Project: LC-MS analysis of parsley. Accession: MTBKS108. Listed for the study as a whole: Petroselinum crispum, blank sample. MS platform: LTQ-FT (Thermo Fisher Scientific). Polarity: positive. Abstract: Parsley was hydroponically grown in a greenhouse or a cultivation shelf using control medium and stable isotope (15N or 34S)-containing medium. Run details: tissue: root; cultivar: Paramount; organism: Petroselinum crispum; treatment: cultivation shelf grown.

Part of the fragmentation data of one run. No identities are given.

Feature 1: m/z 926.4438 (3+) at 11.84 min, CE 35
[925.8790,100]

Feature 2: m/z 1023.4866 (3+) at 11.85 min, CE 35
[840.1088,65]
[891.5565,100]

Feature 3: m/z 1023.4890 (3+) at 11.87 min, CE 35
[1023.4124,100]

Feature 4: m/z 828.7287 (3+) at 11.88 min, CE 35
[711.4857,100]

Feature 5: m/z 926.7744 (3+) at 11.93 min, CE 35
[694.0247,100]

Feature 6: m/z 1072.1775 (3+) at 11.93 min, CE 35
[851.3596,41]
[856.2202,83]
[869.3177,20]
[910.3979,100]
[970.2611,28]
[971.4761,71]
[972.3733,64]
[1054.5969,96]

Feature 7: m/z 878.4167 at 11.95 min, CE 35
[780.2465,100]

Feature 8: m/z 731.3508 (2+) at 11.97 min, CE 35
[566.6235,30]
[584.9775,20]
[595.9980,24]
[644.3354,52]
[713.8307,100]
[969.0484,18]

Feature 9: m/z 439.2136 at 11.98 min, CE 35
[228.7496,10]
[235.2189,7]
[239.0319,4]
[240.2817,8]
[258.8020,14]
[271.1775,6]
[277.3195,4]
[289.2154,15]
[292.1559,13]
[293.0723,41]
[298.3372,24]
[319.9224,6]
[346.9774,4]
[349.2307,100]
[351.0468,3]
[352.0801,9]
[379.0487,10]
[403.9733,3]
[421.4207,32]
[422.1194,8]

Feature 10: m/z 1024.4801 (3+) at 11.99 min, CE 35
[892.0725,100]

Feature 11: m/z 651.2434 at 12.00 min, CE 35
[402.3336,100]
[447.9184,85]
[469.2153,45]
[505.0160,50]

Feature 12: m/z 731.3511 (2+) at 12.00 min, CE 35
[603.4359,100]

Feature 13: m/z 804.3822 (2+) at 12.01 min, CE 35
[673.3002,100]

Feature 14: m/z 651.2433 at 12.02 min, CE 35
[464.4448,100]
[578.6179,47]

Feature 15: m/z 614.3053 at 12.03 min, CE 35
[596.3781,100]

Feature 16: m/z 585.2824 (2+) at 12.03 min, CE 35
[346.5453,30]
[422.1690,33]
[439.3170,100]
[487.2616,28]
[494.2804,27]
[564.8743,20]
[567.1917,18]

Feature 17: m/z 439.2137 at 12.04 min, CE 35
[216.1408,16]
[229.0706,25]
[242.7251,19]
[258.9932,18]
[266.0502,16]
[277.0124,20]
[282.1643,12]
[289.0514,80]
[291.2477,40]
[293.2272,70]
[304.0845,18]
[320.2142,15]
[341.1855,27]
[349.2788,24]
[376.7780,9]
[379.0702,27]
[382.1201,26]
[383.2816,9]
[390.7500,26]
[412.8983,13]
[421.2093,100]
[422.0599,10]

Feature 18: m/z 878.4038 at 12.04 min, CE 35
[279.9964,100]

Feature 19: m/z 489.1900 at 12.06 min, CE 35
[147.1269,100]
[147.9750,14]
[242.7454,10]
[260.0104,14]
[326.1630,7]
[344.0787,37]
[345.2780,23]
[349.4039,5]
[352.9024,7]
[361.2300,28]
[362.1641,21]
[372.1575,14]
[376.3430,11]
[380.2676,34]
[382.0247,8]
[392.9720,5]
[402.9460,15]
[419.1457,19]
[446.7048,21]
[455.2782,5]
[464.2650,7]
[473.2950,43]

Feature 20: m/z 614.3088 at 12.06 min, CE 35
[306.9991,36]
[508.3294,75]
[516.1400,65]
[526.5901,100]
[560.6120,28]
[570.6259,26]

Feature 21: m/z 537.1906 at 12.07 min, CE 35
[180.9505,13]
[184.0563,13]
[271.3010,11]
[284.3027,100]
[375.4169,65]
[389.8665,24]
[391.1243,38]
[421.8949,18]
[438.7875,16]
[439.3986,21]
[440.0709,24]
[519.0815,14]

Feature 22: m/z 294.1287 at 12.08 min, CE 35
[129.9847,12]
[130.8987,7]
[132.1123,3]
[147.0128,100]
[148.1104,53]
[160.0817,5]
[161.0432,3]
[171.0794,2]
[192.0696,2]
[194.0486,2]
[196.9022,3]
[197.8835,2]
[199.9877,2]
[203.1009,3]
[234.0036,9]
[234.9910,4]
[258.0328,1]
[262.8600,3]
[264.3126,1]
[266.1921,2]
[276.1844,12]
[277.1584,2]

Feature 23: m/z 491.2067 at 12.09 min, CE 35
[146.9606,94]
[147.9481,100]
[149.0528,43]
[246.1907,3]
[344.1362,50]
[345.0883,31]
[360.8587,29]
[362.1492,52]
[375.3156,4]
[377.9234,16]
[379.1136,26]
[379.8281,19]
[387.4754,6]
[393.3182,6]
[400.9724,5]
[403.2941,3]
[419.1308,6]
[431.0465,8]
[471.9662,10]
[472.7305,23]
[473.4538,31]
[474.1899,6]

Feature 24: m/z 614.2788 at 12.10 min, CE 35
[307.1239,8]
[352.6678,4]
[376.2414,13]
[422.0643,11]
[452.5062,19]
[465.7694,21]
[467.1367,100]
[468.2693,57]
[469.0231,7]
[479.0742,14]
[503.0738,6]
[516.5424,13]
[528.7036,9]
[595.9957,3]

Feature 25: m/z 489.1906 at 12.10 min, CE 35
[147.0345,7]
[184.0515,4]
[226.1588,1]
[246.0021,2]
[264.1025,13]
[280.1372,2]
[342.0067,1]
[343.2382,2]
[360.1437,100]
[374.0969,1]
[378.1240,94]
[425.2060,1]
[471.3509,2]
[471.9859,1]

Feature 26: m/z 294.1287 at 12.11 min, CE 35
[85.1151,2]
[132.8959,3]
[147.0192,88]
[148.1035,100]
[150.8800,7]
[160.1402,8]
[161.0287,16]
[168.8449,2]
[198.1546,2]
[203.1520,55]
[204.1496,14]
[219.2135,2]
[232.2224,3]
[232.8462,3]
[234.2159,4]
[237.1521,2]
[245.1776,2]
[248.2943,4]
[249.2520,12]
[250.1611,51]
[258.2878,5]
[275.9559,43]

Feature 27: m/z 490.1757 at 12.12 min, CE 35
[148.0277,100]
[184.0487,2]
[264.1194,3]
[280.0843,1]
[343.2935,2]
[344.2408,1]
[360.1401,28]
[361.1674,12]
[378.0819,33]
[379.2019,11]

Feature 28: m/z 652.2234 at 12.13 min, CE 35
[188.9308,5]
[247.1031,6]
[253.0561,6]
[270.8947,19]
[288.3097,20]
[288.9781,66]
[306.7973,20]
[321.1968,6]
[324.3961,31]
[325.0981,100]
[343.1450,5]
[392.4635,5]
[453.9831,5]
[469.0898,6]
[472.0487,35]
[486.3115,18]
[487.0328,34]
[489.9787,4]
[505.0443,20]
[532.2892,8]
[633.1031,5]
[634.0848,12]

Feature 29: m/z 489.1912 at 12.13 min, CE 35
[147.0771,6]
[184.0000,6]
[226.1169,1]
[264.0942,9]
[360.0797,100]
[374.2285,1]
[378.1746,84]

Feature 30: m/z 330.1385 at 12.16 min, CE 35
[101.9685,2]
[120.0661,4]
[129.9971,7]
[147.9884,100]
[156.1111,1]
[184.0686,2]
[187.0102,1]
[210.1376,2]
[239.0506,3]
[251.8784,2]
[259.0019,1]
[273.3122,2]
[312.1793,16]
[313.2831,2]

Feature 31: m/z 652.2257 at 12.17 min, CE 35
[207.1575,3]
[252.9985,6]
[258.9978,6]
[271.1104,4]
[287.7516,7]
[288.8180,50]
[291.2742,3]
[306.8854,4]
[324.2456,14]
[324.8538,100]
[338.6984,2]
[342.8663,19]
[472.0374,14]
[486.8057,53]
[489.9229,5]
[504.9742,31]
[515.3459,2]
[518.8307,3]
[537.1380,3]
[554.2770,9]
[562.1732,3]
[634.1169,7]

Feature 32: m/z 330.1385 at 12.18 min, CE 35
[120.1080,2]
[130.0533,6]
[146.8411,1]
[147.9465,100]
[230.2379,2]
[237.8973,1]
[239.1626,4]
[263.8815,1]
[295.0423,1]
[312.1163,6]

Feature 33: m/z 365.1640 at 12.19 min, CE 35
[111.0070,2]
[147.0747,13]
[165.0833,8]
[175.1899,2]
[182.9823,100]
[185.1524,3]
[193.2465,2]
[202.8445,11]
[237.1005,7]
[246.2723,2]
[260.1894,2]
[274.0850,69]
[275.1371,21]
[283.1922,8]
[292.9455,4]
[296.3346,2]
[303.2851,3]
[305.1312,26]
[306.2851,3]
[329.2192,3]
[347.1696,5]
[348.0867,3]

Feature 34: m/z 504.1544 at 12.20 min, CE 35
[148.0312,100]
[312.1011,2]
[321.1553,1]
[322.2324,2]
[341.9989,4]
[354.2245,2]
[357.2405,8]
[388.2356,2]
[406.2844,4]
[439.1016,3]
[442.7342,1]
[485.9755,2]
[487.2391,1]

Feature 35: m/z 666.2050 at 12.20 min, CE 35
[275.0124,2]
[320.9487,100]
[322.9809,6]
[324.3619,13]
[325.2482,46]
[339.1541,46]
[343.0712,5]
[351.2188,3]
[357.0874,15]
[465.1714,6]
[470.2673,4]
[472.3467,10]
[483.2080,10]
[500.9153,25]
[516.6770,4]
[518.5827,39]
[519.2682,8]
[539.2474,5]
[568.2197,7]
[607.2318,2]
[611.5875,4]
[648.1902,5]

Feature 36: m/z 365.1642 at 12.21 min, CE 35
[129.0715,1]
[147.1506,8]
[165.0623,11]
[183.0620,100]
[193.1587,2]
[235.1100,1]
[242.8715,1]
[245.0215,2]
[267.2906,1]
[274.1621,43]
[275.1278,3]
[277.0897,1]
[283.2616,3]
[302.1729,1]
[305.1274,6]
[317.1367,2]
[335.3830,1]
[347.3471,6]

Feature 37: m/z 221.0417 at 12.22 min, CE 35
[74.0072,9]
[84.0738,7]
[85.0621,4]
[91.0207,5]
[92.0398,11]
[110.9852,4]
[130.1303,39]
[131.1178,35]
[146.1208,3]
[147.1153,3]
[149.0584,12]
[153.0493,8]
[154.1279,8]
[156.0260,3]
[165.0038,11]
[171.8428,5]
[173.9532,20]
[185.8801,20]
[199.9537,7]
[202.0666,50]
[203.1001,100]
[204.0488,14]

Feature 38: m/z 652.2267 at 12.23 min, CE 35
[270.9448,15]
[289.1020,33]
[290.0496,4]
[307.2304,4]
[309.3182,3]
[310.2516,9]
[324.3528,21]
[324.9983,100]
[326.0848,6]
[338.7322,4]
[342.0169,3]
[343.0416,19]
[420.3391,2]
[433.2756,3]
[450.8978,3]
[472.1063,8]
[480.3367,3]
[486.9097,27]
[490.0180,61]
[491.0623,4]
[504.9385,21]
[524.3423,2]

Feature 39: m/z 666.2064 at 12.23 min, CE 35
[255.0646,10]
[277.0797,3]
[285.2774,8]
[321.0453,100]
[322.9169,3]
[325.1425,25]
[338.8645,75]
[356.7604,10]
[481.8415,6]
[482.8273,1]
[501.0109,8]
[518.2195,8]
[519.0258,14]
[623.6393,2]

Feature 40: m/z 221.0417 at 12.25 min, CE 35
[92.1158,2]
[104.9378,2]
[122.1475,3]
[123.1284,9]
[130.1156,15]
[131.1264,16]
[132.1086,3]
[143.0474,4]
[156.1171,6]
[161.0527,5]
[175.0612,9]
[179.0188,11]
[184.1959,4]
[202.1801,10]
[203.1047,100]
[219.2269,3]

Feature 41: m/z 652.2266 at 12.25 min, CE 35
[222.9803,2]
[252.9867,2]
[259.1835,5]
[270.9800,4]
[288.3205,9]
[288.9873,16]
[292.2426,2]
[307.1021,6]
[310.1718,19]
[321.1494,1]
[324.9965,100]
[328.9529,1]
[343.1768,8]
[420.3642,2]
[454.2607,2]
[469.0823,4]
[471.9083,9]
[486.8564,12]
[489.9026,73]
[490.6969,6]
[504.1194,4]
[504.8494,9]

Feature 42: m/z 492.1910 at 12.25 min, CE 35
[147.1061,2]
[148.0250,100]
[148.9814,14]
[183.0743,12]
[184.0741,2]
[258.1487,1]
[270.3374,1]
[297.9808,1]
[302.2444,5]
[311.1739,4]
[344.7523,4]
[346.0848,75]
[363.1865,1]
[474.8365,3]
[476.1163,2]

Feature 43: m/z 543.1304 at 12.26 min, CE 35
[363.2012,14]
[381.2063,100]

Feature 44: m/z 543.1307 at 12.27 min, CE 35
[363.1490,12]
[381.2411,100]

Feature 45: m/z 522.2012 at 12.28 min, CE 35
[148.0688,74]
[163.1889,5]
[182.9872,53]
[270.7366,13]
[288.8361,8]
[296.2893,4]
[297.3499,4]
[298.3541,3]
[306.8919,4]
[324.3864,6]
[325.1115,100]
[330.3530,3]
[339.1359,4]
[340.1022,17]
[342.2872,25]
[343.0684,17]
[374.9704,4]
[383.9815,3]
[450.8676,5]
[486.7967,25]
[504.2086,8]
[504.8661,50]

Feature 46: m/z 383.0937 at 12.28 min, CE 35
[116.1377,2]
[201.1534,7]
[214.1805,11]
[221.0950,27]
[240.1921,13]
[263.2598,3]
[265.1403,11]
[284.9115,7]
[292.3130,8]
[293.1541,35]
[305.1165,3]
[321.0532,20]
[323.0929,7]
[337.0637,4]
[338.0959,2]
[365.1034,100]
[366.3875,10]

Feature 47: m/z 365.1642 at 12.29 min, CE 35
[166.0664,4]
[183.0474,6]
[186.0652,3]
[194.9937,3]
[202.9985,7]
[204.1460,9]
[205.0695,7]
[235.1465,3]
[244.8936,2]
[260.0708,2]
[274.2612,100]
[275.1884,78]
[276.0491,3]
[278.1416,2]
[305.1205,7]
[306.2469,2]
[320.2596,4]
[322.2872,2]
[329.0342,3]
[347.2190,5]
[348.1947,10]
[357.8817,3]

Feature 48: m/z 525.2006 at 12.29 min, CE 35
[150.1026,1]
[178.9839,2]
[183.0118,12]
[187.9968,1]
[272.1752,6]
[273.2668,2]
[308.2206,1]
[321.3710,14]
[324.7903,5]
[343.0186,5]
[345.1387,9]
[353.1868,6]
[354.0325,4]
[362.6692,22]
[377.8082,1]
[393.3329,5]
[406.1038,1]
[434.9620,5]
[443.6533,100]
[444.3010,3]
[507.0596,14]

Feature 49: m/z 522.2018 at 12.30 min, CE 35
[148.0611,52]
[162.9557,11]
[165.1944,3]
[180.0714,3]
[183.0638,36]
[259.1246,3]
[270.2876,4]
[271.2429,4]
[288.8779,6]
[297.6983,2]
[323.2747,3]
[324.3134,18]
[324.9778,100]
[339.9715,22]
[341.9436,7]
[342.9262,37]
[374.4433,4]
[468.4970,2]
[486.0760,7]
[486.8792,32]
[504.1293,10]
[504.8294,51]

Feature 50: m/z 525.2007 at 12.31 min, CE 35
[201.1770,1]
[272.1260,9]
[321.0513,3]
[322.1780,1]
[345.0581,1]
[353.3582,3]
[363.3527,1]
[427.3819,5]
[443.4988,100]
[444.3044,22]
[444.9570,11]
[460.8123,3]
[464.8364,3]
[478.7861,3]
[480.4619,3]
[505.9796,2]
[506.7808,2]
[507.4604,2]
[508.2489,8]

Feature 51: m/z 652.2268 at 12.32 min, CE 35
[253.0148,6]
[260.2602,3]
[289.2812,7]
[290.1155,5]
[307.0546,3]
[310.0269,19]
[311.2375,14]
[312.3242,3]
[324.2130,6]
[325.0128,76]
[325.9930,51]
[326.8610,3]
[344.1842,5]
[344.8286,5]
[452.3614,3]
[467.1495,3]
[472.9467,6]
[480.7382,2]
[490.0831,60]
[491.0126,100]
[492.0504,9]
[581.5905,3]

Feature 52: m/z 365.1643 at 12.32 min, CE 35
[138.1615,2]
[168.0751,4]
[184.9264,4]
[187.9720,2]
[193.8471,15]
[203.1131,21]
[204.1139,12]
[205.1816,19]
[237.1197,9]
[245.1460,7]
[265.2305,3]
[275.2271,100]
[276.1421,5]
[278.1962,3]
[284.2619,30]
[285.0325,5]
[289.9640,3]
[305.1570,9]
[306.2349,5]
[320.1257,5]
[347.2048,9]
[348.2536,10]

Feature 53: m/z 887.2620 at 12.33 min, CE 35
[282.7712,100]
[603.2172,73]
[724.3060,82]

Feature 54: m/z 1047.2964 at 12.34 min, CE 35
[542.2167,100]
[543.3224,54]
[885.7500,10]

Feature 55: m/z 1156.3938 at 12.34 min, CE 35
[417.1428,75]
[1112.2002,100]

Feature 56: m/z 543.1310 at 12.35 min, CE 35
[363.1636,5]
[381.0941,100]
[382.1782,14]

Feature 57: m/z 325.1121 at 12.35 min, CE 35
[96.9733,2]
[126.9152,3]
[145.0009,5]
[162.9832,20]
[212.1200,4]
[268.1616,100]
[269.1935,18]
[270.9477,4]
[288.8960,7]
[307.0808,3]

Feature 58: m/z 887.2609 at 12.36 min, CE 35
[331.2675,39]
[369.1813,54]
[503.5765,54]
[516.7661,54]
[806.7203,100]

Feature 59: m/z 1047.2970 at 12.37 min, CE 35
[899.8103,100]

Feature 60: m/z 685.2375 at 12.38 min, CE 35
[532.7775,100]
